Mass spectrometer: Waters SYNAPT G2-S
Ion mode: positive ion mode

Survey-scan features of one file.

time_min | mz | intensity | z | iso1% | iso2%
2.75 | 494.2537 | 1.7e3 | - | - | -
2.75 | 792.4900 | 1.3e3 | - | - | -
2.75 | 503.1067 | 1.2e3 | - | - | -
2.75 | 534.2268 | 8.4e2 | - | - | -
2.83 | 400.3410 | 4.7e3 | - | - | -
2.83 | 466.2800 | 2.5e3 | - | - | -
2.83 | 538.2472 | 2.4e3 | - | - | -
2.83 | 599.3805 | 2.3e3 | - | - | -
2.83 | 522.2829 | 2.2e3 | - | - | -
2.83 | 824.5631 | 1.7e3 | - | - | -
2.83 | 770.5562 | 1.3e3 | - | - | -
2.83 | 237.1338 | 1.0e3 | - | - | -
2.83 | 178.1438 | 8.7e2 | - | - | -
2.89 | 621.3897 | 3.7e3 | - | - | -
2.89 | 319.1154 | 3.6e3 | - | - | -
2.89 | 526.2939 | 2.5e3 | - | - | -
2.89 | 652.1639 | 2.2e3 | - | - | -
2.89 | 751.1179 | 1.8e3 | - | - | -
2.89 | 381.2493 | 1.8e3 | - | - | -
2.89 | 154.0974 | 1.7e3 | - | - | -
2.89 | 560.2357 | 1.7e3 | - | - | -
2.89 | 823.5214 | 1.6e3 | - | - | -
2.89 | 398.3257 | 1.5e3 | - | - | -
2.89 | 495.2188 | 1.3e3 | - | - | -
2.89 | 627.2950 | 1.1e3 | - | - | -
2.89 | 466.2603 | 1.0e3 | - | - | -
2.89 | 119.0859 | 8.1e2 | - | - | -
2.98 | 197.1292 | 5.5e3 | - | - | -
2.98 | 666.1398 | 5.2e3 | - | - | -
2.98 | 612.3036 | 3.7e3 | - | - | -
2.98 | 693.1603 | 3.6e3 | - | - | -
2.98 | 169.1337 | 3.5e3 | - | - | -
2.98 | 644.3744 | 3.2e3 | 1 | 42 | -
2.98 | 677.1845 | 2.4e3 | - | - | -
2.98 | 540.2694 | 2.0e3 | - | - | -
2.98 | 767.0923 | 1.9e3 | - | - | -
2.98 | 514.3057 | 1.7e3 | - | - | -
2.98 | 740.0726 | 1.7e3 | - | - | -
2.98 | 829.5628 | 1.6e3 | - | - | -
2.98 | 682.3290 | 1.6e3 | - | - | -
2.98 | 792.5452 | 1.5e3 | - | - | -
2.98 | 583.2683 | 1.5e3 | - | - | -
2.98 | 769.0919 | 1.3e3 | - | - | -
2.98 | 395.2545 | 1.1e3 | - | - | -
3.04 | 648.3865 | 6.5e3 | 1 | 40 | -
3.04 | 209.1323 | 6.0e3 | - | - | -
3.04 | 125.0712 | 4.2e3 | - | - | -
3.04 | 193.1082 | 3.7e3 | - | - | -
3.04 | 429.2387 | 3.7e3 | - | - | -
3.04 | 165.1022 | 3.6e3 | - | - | -
3.04 | 139.0869 | 3.5e3 | - | - | -
3.04 | 518.2310 | 3.2e3 | - | - | -
3.04 | 668.1384 | 2.9e3 | - | - | -
3.04 | 455.2101 | 2.8e3 | - | - | -
3.04 | 157.0988 | 2.7e3 | - | - | -
3.04 | 143.0829 | 2.4e3 | - | - | -
3.04 | 579.2356 | 2.1e3 | - | - | -
3.04 | 686.3376 | 2.0e3 | - | - | -
3.04 | 702.2963 | 1.9e3 | - | - | -
3.04 | 354.1723 | 1.7e3 | - | - | -
3.04 | 227.1805 | 1.6e3 | - | - | -
3.04 | 552.2754 | 1.5e3 | - | - | -
3.04 | 185.1319 | 1.5e3 | - | - | -
3.04 | 352.1565 | 1.5e3 | - | - | -
3.04 | 670.3689 | 1.5e3 | - | - | -
3.04 | 806.4109 | 1.4e3 | - | - | -
3.04 | 179.0847 | 1.4e3 | - | - | -
3.04 | 671.3225 | 1.4e3 | - | - | -
3.04 | 225.1628 | 1.4e3 | - | - | -
3.04 | 155.0855 | 1.0e3 | - | - | -
3.10 | 137.0459 | 7.3e3 | - | - | -
3.10 | 664.3419 | 6.1e3 | - | - | -
3.10 | 109.0760 | 4.4e3 | - | - | -
3.10 | 650.1664 | 4.1e3 | 1 | 32 | -
3.10 | 574.3494 | 2.9e3 | - | - | -
3.10 | 413.2650 | 2.9e3 | - | - | -
3.10 | 229.1562 | 2.8e3 | - | - | -
3.10 | 289.0322 | 2.5e3 | - | - | -
3.10 | 632.4031 | 2.2e3 | - | - | -
3.10 | 211.1469 | 2.1e3 | - | - | -
3.10 | 293.2258 | 1.7e3 | - | - | -
3.10 | 152.0618 | 1.4e3 | - | - | -
3.10 | 273.0583 | 1.4e3 | - | - | -
3.10 | 171.1163 | 1.4e3 | - | - | -
3.10 | 580.3060 | 1.3e3 | - | - | -
3.10 | 237.1635 | 1.0e3 | - | - | -
3.18 | 263.0958 | 3.4e3 | - | - | -
3.18 | 718.3733 | 3.0e3 | - | - | -
3.18 | 642.3583 | 2.5e3 | 1 | 42 | -
3.18 | 539.2474 | 1.5e3 | - | - | -
3.18 | 551.6303 | 1.5e3 | - | - | -
3.18 | 169.1000 | 1.5e3 | - | - | -
3.18 | 295.2048 | 1.2e3 | - | - | -
3.18 | 253.1947 | 1.0e3 | - | - | -
3.24 | 183.1136 | 6.9e3 | - | - | -
3.24 | 710.1228 | 1.3e3 | - | - | -
3.24 | 348.3254 | 1.2e3 | - | - | -
3.24 | 753.1156 | 1.1e3 | - | - | -
3.33 | 550.3846 | 5.5e3 | 1 | 36 | -
3.33 | 538.3849 | 4.3e3 | - | - | -
3.33 | 552.4001 | 3.8e3 | - | - | -
3.33 | 592.3263 | 1.7e3 | - | - | -
3.33 | 530.3034 | 1.6e3 | - | - | -
3.33 | 620.2779 | 1.4e3 | - | - | -
3.33 | 694.1617 | 1.1e3 | - | - | -
3.39 | 550.3272 | 7.1e3 | 1 | 40 | -
3.39 | 487.2773 | 3.8e3 | - | - | -
3.39 | 547.2203 | 3.6e3 | - | - | -
3.39 | 531.2451 | 2.6e3 | - | - | -
3.39 | 396.1894 | 2.2e3 | - | - | -
3.39 | 609.3100 | 1.5e3 | - | - | -
3.39 | 480.3399 | 1.4e3 | - | - | -
3.39 | 707.1301 | 1.4e3 | - | - | -
3.39 | 522.2659 | 9.2e2 | - | - | -
3.47 | 450.2657 | 4.4e3 | 1 | 29 | -
3.47 | 503.2535 | 4.3e3 | - | - | -
3.47 | 485.2612 | 3.1e3 | - | - | -
3.47 | 527.3280 | 2.8e3 | - | - | -
3.47 | 779.1476 | 2.7e3 | - | - | -
3.47 | 442.3505 | 2.5e3 | - | - | -
3.47 | 532.3315 | 2.5e3 | - | - | -
3.47 | 540.3062 | 1.2e3 | - | - | -
3.47 | 161.1328 | 1.0e3 | - | - | -
3.53 | 508.3378 | 5.5e3 | - | - | -
3.53 | 119.0355 | 4.4e3 | - | - | -
3.53 | 496.3725 | 4.1e3 | 1 | 49 | -
3.53 | 515.3119 | 4.1e3 | - | - | -
3.53 | 496.3038 | 2.2e3 | - | - | -
3.53 | 761.5913 | 1.9e3 | - | - | -
3.53 | 623.4384 | 1.7e3 | - | - | -
3.53 | 258.1101 | 1.6e3 | - | - | -
3.53 | 631.3470 | 1.4e3 | - | - | -
3.53 | 640.3428 | 1.1e3 | - | - | -
3.53 | 309.2574 | 1.1e3 | - | - | -
3.59 | 205.0642 | 6.1e3 | - | - | -
3.59 | 599.4376 | 4.0e3 | 1 | 46 | -
3.59 | 616.3432 | 3.8e3 | 1 | 36 | -
3.59 | 335.2363 | 3.3e3 | - | - | -
3.59 | 124.9999 | 3.2e3 | - | - | -
3.59 | 508.3737 | 3.2e3 | - | - | -
3.59 | 504.3063 | 1.7e3 | - | - | -
3.59 | 139.0507 | 1.4e3 | - | - | -
3.59 | 128.0624 | 1.4e3 | - | - | -
3.59 | 520.3052 | 1.4e3 | - | - | -
3.59 | 520.3729 | 1.4e3 | - | - | -
3.59 | 308.1855 | 1.2e3 | - | - | -
3.59 | 594.2795 | 1.1e3 | - | - | -
3.68 | 476.3105 | 3.2e3 | - | - | -
3.68 | 592.2517 | 2.3e3 | - | - | -
3.68 | 619.2724 | 1.9e3 | - | - | -
3.68 | 706.1301 | 1.6e3 | - | - | -
3.68 | 229.0045 | 1.5e3 | - | - | -
3.68 | 233.0777 | 1.2e3 | - | - | -
3.68 | 120.0809 | 9.5e2 | - | - | -
3.74 | 482.3585 | 5.5e3 | 1 | 32 | -
3.74 | 564.3022 | 3.5e3 | - | - | -
3.74 | 780.1488 | 2.2e3 | - | - | -
3.74 | 118.0863 | 8.7e2 | - | - | -
3.82 | 468.3067 | 4.3e3 | - | - | -
3.82 | 627.5324 | 4.0e3 | 1 | 65 | -
3.82 | 548.2719 | 3.3e3 | - | - | -
3.82 | 565.3142 | 2.4e3 | - | - | -
3.82 | 625.5158 | 2.1e3 | - | - | -
3.82 | 635.2430 | 1.5e3 | - | - | -
3.82 | 181.1700 | 1.4e3 | - | - | -
3.82 | 586.2307 | 1.4e3 | - | - | -
3.82 | 386.2763 | 1.4e3 | - | - | -
3.82 | 836.5396 | 1.3e3 | - | - | -
3.88 | 508.2807 | 4.2e3 | - | - | -
3.88 | 195.1132 | 3.9e3 | - | - | -
3.88 | 623.5008 | 2.5e3 | - | - | -
3.88 | 558.2396 | 2.2e3 | - | - | -
3.88 | 602.2031 | 2.1e3 | - | - | -
3.88 | 600.5059 | 1.8e3 | - | - | -
3.88 | 530.2993 | 1.2e3 | - | - | -
3.88 | 103.9554 | 1.1e3 | - | - | -
3.96 | 524.2723 | 5.8e3 | 1 | 26 | -
3.96 | 464.3114 | 5.4e3 | - | - | -
3.96 | 462.2974 | 4.9e3 | - | - | -
3.96 | 578.2021 | 4.0e3 | - | - | -
3.96 | 542.2600 | 4.0e3 | - | - | -
3.96 | 213.1237 | 3.3e3 | - | - | -
3.96 | 599.5006 | 2.7e3 | - | - | -
3.96 | 808.5085 | 1.9e3 | - | - | -
3.96 | 332.2412 | 1.5e3 | - | - | -
3.96 | 306.3062 | 8.8e2 | - | - | -
4.03 | 500.2760 | 5.4e3 | - | - | -
4.03 | 558.2329 | 3.9e3 | - | - | -
4.03 | 562.2286 | 2.5e3 | - | - | -
4.03 | 650.2489 | 2.5e3 | - | - | -
4.03 | 556.2165 | 2.4e3 | - | - | -
4.03 | 460.2802 | 2.3e3 | - | - | -
4.03 | 337.2742 | 2.2e3 | - | - | -
4.03 | 596.2085 | 2.0e3 | - | - | -
4.03 | 753.1146 | 9.1e2 | - | - | -
4.09 | 483.2468 | 6.0e3 | - | - | -
4.09 | 516.3024 | 5.4e3 | - | - | -
4.09 | 320.9878 | 4.6e3 | - | - | -
4.09 | 514.2294 | 4.5e3 | - | - | -
4.09 | 516.2463 | 4.4e3 | - | - | -
